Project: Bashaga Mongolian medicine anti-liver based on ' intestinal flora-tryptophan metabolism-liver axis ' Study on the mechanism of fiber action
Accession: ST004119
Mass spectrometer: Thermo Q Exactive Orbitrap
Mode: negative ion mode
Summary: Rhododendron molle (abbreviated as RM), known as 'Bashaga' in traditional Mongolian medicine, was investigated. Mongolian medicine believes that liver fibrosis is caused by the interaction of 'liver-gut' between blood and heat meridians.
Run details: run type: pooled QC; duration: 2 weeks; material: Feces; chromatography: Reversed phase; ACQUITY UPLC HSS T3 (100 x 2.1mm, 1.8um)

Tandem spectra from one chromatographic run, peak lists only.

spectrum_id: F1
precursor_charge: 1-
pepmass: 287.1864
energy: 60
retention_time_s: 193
data:
  63.934: 174
  71.049: 344
  79.956: 188
  80.964: 999
  81.033: 197
  95.048: 312
  97.064: 403
  139.075: 260
  154.924: 189
  287.186: 222

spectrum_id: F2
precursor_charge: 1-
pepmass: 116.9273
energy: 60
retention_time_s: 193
data:
  99.924: 999
  100.925: 99
  116.927: 159

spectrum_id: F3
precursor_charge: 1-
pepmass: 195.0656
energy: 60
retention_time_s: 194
data:
  59.012: 71
  61.987: 21
  79.956: 35
  81.033: 999
  82.036: 52
  93.033: 37
  103.919: 114
  116.049: 57
  123.044: 81
  135.044: 37

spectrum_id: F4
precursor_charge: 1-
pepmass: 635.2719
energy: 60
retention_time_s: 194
data:
  80.964: 758
  120.081: 856
  202.864: 752
  237.102: 999
  270.306: 770
  302.732: 680

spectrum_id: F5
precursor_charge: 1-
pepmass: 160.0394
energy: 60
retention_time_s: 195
data:
  61.061: 12
  61.987: 131
  64.018: 14
  65.997: 14
  89.038: 81
  90.033: 15
  95.049: 30
  103.041: 27
  104.049: 140
  114.033: 15
  131.036: 394
  132.044: 174
  133.028: 24
  142.028: 19
  158.023: 55
  160.039: 999

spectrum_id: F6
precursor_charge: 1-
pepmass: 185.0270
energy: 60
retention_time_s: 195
data:
  79.956: 999
  119.049: 30
  121.065: 116
  185.027: 54

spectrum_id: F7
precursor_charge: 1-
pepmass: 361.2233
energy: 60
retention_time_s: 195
data:
  55.018: 75
  57.033: 532
  59.012: 305
  61.987: 999
  69.033: 75
  71.049: 103
  79.956: 562
  80.964: 563
  81.033: 151
  83.049: 480
  84.026: 67
  96.958: 130
  324.951: 71

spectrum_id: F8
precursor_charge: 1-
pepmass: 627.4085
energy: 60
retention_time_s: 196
data:
  61.987: 999

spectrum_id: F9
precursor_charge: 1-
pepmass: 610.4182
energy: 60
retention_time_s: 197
data:
  68.976: 755
  85.047: 904
  140.042: 864
  143.081: 761
  200.017: 808
  376.781: 999
  427.006: 964

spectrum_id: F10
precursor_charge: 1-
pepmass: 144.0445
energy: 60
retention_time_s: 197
data:
  116.049: 633
  117.053: 59
  144.044: 999

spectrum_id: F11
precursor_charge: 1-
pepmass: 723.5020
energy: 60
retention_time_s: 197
data:
  58.028: 999
  83.934: 479
  88.047: 466
  99.897: 518
  108.027: 496
  112.075: 889
  123.152: 515
  129.101: 651
  130.086: 628
  357.002: 561

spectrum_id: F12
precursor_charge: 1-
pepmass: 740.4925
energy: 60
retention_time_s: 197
data:
  61.987: 999

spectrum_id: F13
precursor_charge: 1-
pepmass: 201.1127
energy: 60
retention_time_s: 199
data:
  57.033: 999
  59.012: 212
  60.990: 200
  62.051: 202
  99.986: 263
  137.093: 227

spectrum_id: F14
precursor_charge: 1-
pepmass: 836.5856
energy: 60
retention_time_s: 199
data:
  58.028: 549
  86.040: 461
  112.075: 738
  130.086: 518
  380.194: 496
  651.429: 580
  790.569: 999

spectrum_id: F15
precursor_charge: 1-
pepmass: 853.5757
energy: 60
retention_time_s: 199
data:
  61.987: 999

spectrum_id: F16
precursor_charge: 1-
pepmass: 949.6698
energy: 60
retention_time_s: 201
data:
  115.928: 883
  129.121: 738
  161.012: 777
  190.865: 833
  381.795: 809
  512.625: 956
  855.690: 999
  940.229: 972

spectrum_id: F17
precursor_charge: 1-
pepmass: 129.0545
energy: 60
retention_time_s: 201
data:
  51.125: 688
  61.987: 999
  69.051: 733
  106.496: 771

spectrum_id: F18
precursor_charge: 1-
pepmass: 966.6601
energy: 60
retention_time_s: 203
data:
  106.920: 744
  122.907: 840
  125.010: 731
  289.758: 811
  393.084: 886
  461.068: 825
  543.823: 849
  761.783: 969
  937.651: 999

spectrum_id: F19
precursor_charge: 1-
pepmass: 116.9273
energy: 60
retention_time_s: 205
data:
  99.924: 999
  100.924: 88
  116.927: 137

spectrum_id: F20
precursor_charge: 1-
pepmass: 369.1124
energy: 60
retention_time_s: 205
data:
  61.987: 51
  79.956: 999
  80.964: 295
  96.959: 58
  120.081: 27
  122.061: 25
  136.076: 29
  200.037: 37
  239.839: 23
  360.709: 28

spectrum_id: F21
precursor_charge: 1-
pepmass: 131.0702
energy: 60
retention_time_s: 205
data:
  69.033: 869
  83.049: 51
  85.064: 999
  86.068: 27
  131.070: 37

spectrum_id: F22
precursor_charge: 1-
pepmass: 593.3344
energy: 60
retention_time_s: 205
data:
  59.012: 999
  61.987: 247
  65.923: 41
  79.956: 69
  80.964: 123
  94.065: 329
  96.080: 187
  105.057: 63
  106.065: 71
  120.081: 476
  122.096: 53
  124.076: 399
  132.825: 48
  134.097: 115
  219.151: 65

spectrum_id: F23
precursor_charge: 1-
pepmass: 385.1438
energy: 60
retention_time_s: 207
data:
  61.987: 22
  79.956: 72
  80.964: 999
  134.096: 221

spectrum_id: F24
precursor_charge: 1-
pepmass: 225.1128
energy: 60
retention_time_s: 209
data:
  59.012: 999
  61.987: 321
  79.956: 117
  81.952: 76
  82.028: 80
  104.926: 237
  119.127: 60
  169.152: 64
  176.864: 64

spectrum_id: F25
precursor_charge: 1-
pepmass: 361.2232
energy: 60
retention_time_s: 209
data:
  57.033: 196
  59.012: 589
  61.987: 278
  73.028: 233
  79.956: 928
  80.964: 999
  96.959: 691
  108.020: 254
  115.875: 158
  115.895: 171
  135.044: 173
  306.719: 172
  339.876: 203

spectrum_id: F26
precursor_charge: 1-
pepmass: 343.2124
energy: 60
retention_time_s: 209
data:
  53.971: 193
  71.049: 223
  79.956: 999
  80.963: 289
  105.027: 195
  303.258: 214

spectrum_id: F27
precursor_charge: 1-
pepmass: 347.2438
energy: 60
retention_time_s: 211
data:
  57.033: 200
  59.012: 258
  61.987: 772
  71.012: 131
  79.956: 999
  80.964: 681
  83.049: 132
  85.064: 210
  96.959: 267
  172.028: 150
  223.212: 142

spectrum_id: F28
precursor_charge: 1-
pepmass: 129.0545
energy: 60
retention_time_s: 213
data:
  57.807: 194
  57.886: 178
  65.658: 184
  71.481: 194
  92.341: 999
  112.418: 188

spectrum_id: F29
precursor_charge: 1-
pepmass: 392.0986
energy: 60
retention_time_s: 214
data:
  61.987: 999
  79.956: 119
  80.964: 286

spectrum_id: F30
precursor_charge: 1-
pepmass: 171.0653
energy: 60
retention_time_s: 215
data:
  53.917: 100
  55.014: 123
  61.987: 999
  124.890: 215
  160.971: 129

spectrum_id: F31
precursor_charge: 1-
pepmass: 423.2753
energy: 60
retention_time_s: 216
data:
  57.033: 92
  59.012: 999
  61.987: 661
  64.007: 84
  64.921: 92
  79.956: 390
  80.964: 779
  96.959: 336
  173.022: 85
  400.199: 108

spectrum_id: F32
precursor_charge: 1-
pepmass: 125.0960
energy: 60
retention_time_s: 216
data:
  51.298: 692
  52.986: 719
  62.409: 846
  78.715: 913
  78.990: 999
  80.828: 872
  87.818: 843
  88.637: 967
  89.808: 916

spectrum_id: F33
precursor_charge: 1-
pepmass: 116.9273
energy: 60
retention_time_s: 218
data:
  99.924: 999
  100.925: 77
  116.927: 197

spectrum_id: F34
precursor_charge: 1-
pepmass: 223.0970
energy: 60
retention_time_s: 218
data:
  74.023: 237
  79.956: 999
  85.653: 229
  132.022: 244

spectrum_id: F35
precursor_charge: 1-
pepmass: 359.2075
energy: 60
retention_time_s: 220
data:
  59.012: 31
  61.987: 999
  79.956: 40
  80.964: 67
  93.033: 36
  248.865: 32

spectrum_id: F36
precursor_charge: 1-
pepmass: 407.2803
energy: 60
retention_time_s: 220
data:
  61.987: 999
  79.020: 67
  79.956: 329
  80.964: 602
  92.101: 68
  109.996: 72
  123.008: 275
  128.030: 70
  159.046: 77
  180.857: 74
  202.232: 75
  290.284: 81
  314.842: 76
  325.791: 73

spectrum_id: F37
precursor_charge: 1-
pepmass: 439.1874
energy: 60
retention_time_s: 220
data:
  61.987: 999
  82.014: 111
  134.026: 107
  134.036: 700
  135.044: 477
  222.977: 117
  236.976: 133
  266.335: 132
  282.206: 129
  346.704: 116

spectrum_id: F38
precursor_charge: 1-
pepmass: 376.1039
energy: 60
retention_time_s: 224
data:
  59.012: 39
  61.987: 999
  108.020: 20
  121.028: 23
  135.044: 29

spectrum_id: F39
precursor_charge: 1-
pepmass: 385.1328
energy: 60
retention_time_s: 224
data:
  61.987: 20
  79.956: 999
  80.964: 283
  96.959: 21
  156.996: 24

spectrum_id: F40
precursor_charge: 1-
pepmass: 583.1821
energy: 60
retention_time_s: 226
data:
  59.012: 146
  61.987: 999
  79.956: 253
  89.080: 164
  96.959: 219
  111.044: 118
  117.845: 124
  119.049: 145
  121.028: 143
  135.044: 180
  249.298: 126
  257.184: 131
  400.236: 126

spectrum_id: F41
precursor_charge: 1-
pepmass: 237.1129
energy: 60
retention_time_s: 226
data:
  79.956: 999
  81.033: 284
  94.028: 204
  181.139: 283
  184.037: 234
  206.998: 218

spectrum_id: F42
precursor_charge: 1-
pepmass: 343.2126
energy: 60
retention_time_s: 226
data:
  73.028: 451
  83.437: 545
  92.344: 999
  130.167: 514
  141.544: 556
  152.617: 444

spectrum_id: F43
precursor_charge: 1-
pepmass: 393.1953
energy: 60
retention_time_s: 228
data:
  57.033: 24
  61.987: 29
  79.956: 999
  80.964: 78
  95.049: 25
  179.780: 21

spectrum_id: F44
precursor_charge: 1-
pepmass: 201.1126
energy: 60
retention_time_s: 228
data:
  57.033: 530
  61.987: 542
  105.910: 531
  117.005: 576
  139.112: 999

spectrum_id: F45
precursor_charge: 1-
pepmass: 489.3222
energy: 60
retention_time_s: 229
data:
  61.987: 999
  115.932: 964
  122.919: 855
  241.002: 976
  280.265: 898

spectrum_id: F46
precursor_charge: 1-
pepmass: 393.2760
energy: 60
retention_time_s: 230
data:
  57.033: 32
  61.987: 40
  69.040: 25
  79.956: 999
  80.964: 69
  81.011: 27
  122.117: 28
  194.020: 33

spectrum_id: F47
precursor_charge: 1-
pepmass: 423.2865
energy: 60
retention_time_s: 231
data:
  57.033: 406
  61.987: 999
  80.964: 611
  95.049: 425
  112.926: 255
  257.000: 241

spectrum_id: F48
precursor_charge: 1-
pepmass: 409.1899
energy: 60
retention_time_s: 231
data:
  50.736: 43
  51.666: 42
  61.987: 181
  62.848: 40
  72.584: 44
  74.652: 50
  79.956: 311
  80.964: 999
  92.341: 78
  100.550: 47
  101.482: 43

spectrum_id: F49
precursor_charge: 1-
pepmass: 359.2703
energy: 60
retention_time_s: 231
data:
  70.943: 759
  79.956: 875
  81.033: 795
  93.033: 910
  95.048: 807
  134.061: 999
  178.136: 847
  295.834: 861

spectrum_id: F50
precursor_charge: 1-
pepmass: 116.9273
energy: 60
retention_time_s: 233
data:
  99.924: 999
  100.924: 83
  116.927: 148

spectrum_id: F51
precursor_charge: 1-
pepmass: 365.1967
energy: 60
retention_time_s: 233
data:
  50.140: 155
  59.533: 173
  70.472: 213
  92.343: 454
  101.122: 202
  109.064: 999
  153.459: 218
  154.663: 203
  182.730: 193
  210.586: 209

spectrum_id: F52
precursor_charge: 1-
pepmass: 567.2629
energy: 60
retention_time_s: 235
data:
  61.987: 150
  79.956: 762
  95.951: 229
  96.959: 999
  202.205: 129
  217.174: 128
  219.897: 126
  355.008: 133
  445.025: 139

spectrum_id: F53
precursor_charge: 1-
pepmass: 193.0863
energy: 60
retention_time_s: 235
data:
  56.353: 125
  58.014: 153
  61.987: 306
  62.145: 137
  67.467: 139
  92.340: 202
  92.346: 155
  92.382: 151
  101.924: 999

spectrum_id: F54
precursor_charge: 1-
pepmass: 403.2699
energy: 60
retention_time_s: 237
data:
  59.012: 621
  79.956: 510
  96.959: 999
  200.986: 482
  296.931: 577

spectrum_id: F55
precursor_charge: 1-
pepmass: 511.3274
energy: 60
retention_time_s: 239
data:
  61.987: 999
  79.956: 622
  80.964: 890
  88.950: 421
  304.907: 481

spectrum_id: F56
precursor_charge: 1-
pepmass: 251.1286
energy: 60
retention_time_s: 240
data:
  74.238: 621
  79.955: 789
  92.340: 883
  92.345: 999
  102.234: 619
  105.030: 665

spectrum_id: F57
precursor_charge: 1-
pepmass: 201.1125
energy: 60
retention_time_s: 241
data:
  79.972: 894
  83.981: 999
  105.118: 919
  145.812: 959
  152.003: 951

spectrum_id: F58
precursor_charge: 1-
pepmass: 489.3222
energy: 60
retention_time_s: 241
data:
  53.229: 298
  53.326: 292
  54.633: 334
  54.880: 318
  61.987: 503
  62.786: 367
  62.904: 342
  63.613: 307
  79.859: 350
  80.964: 327
  83.848: 359
  92.340: 759
  92.345: 999
  99.661: 353
  119.281: 365

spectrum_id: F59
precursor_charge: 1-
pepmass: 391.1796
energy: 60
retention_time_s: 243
data:
  61.987: 62
  74.025: 40
  78.957: 170
  79.956: 401
  80.964: 999
  83.115: 41
  107.043: 51
  204.233: 59
  305.202: 50
  348.187: 51

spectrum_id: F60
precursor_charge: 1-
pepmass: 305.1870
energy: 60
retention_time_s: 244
data:
  59.012: 999
  84.014: 337
  96.958: 459
  126.026: 419
  172.167: 413

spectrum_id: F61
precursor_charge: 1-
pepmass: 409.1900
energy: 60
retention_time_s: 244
data:
  61.987: 25
  79.956: 306
  80.964: 999
  96.959: 222
  151.118: 22

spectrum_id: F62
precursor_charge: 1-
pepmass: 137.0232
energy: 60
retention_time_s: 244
data:
  65.038: 110
  66.041: 26
  91.000: 20
  93.033: 999
  94.036: 26
  108.020: 36

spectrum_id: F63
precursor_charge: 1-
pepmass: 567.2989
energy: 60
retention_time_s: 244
data:
  61.987: 202
  79.956: 999
  95.951: 694
  96.959: 681
  228.808: 126
  333.910: 163
  499.923: 151
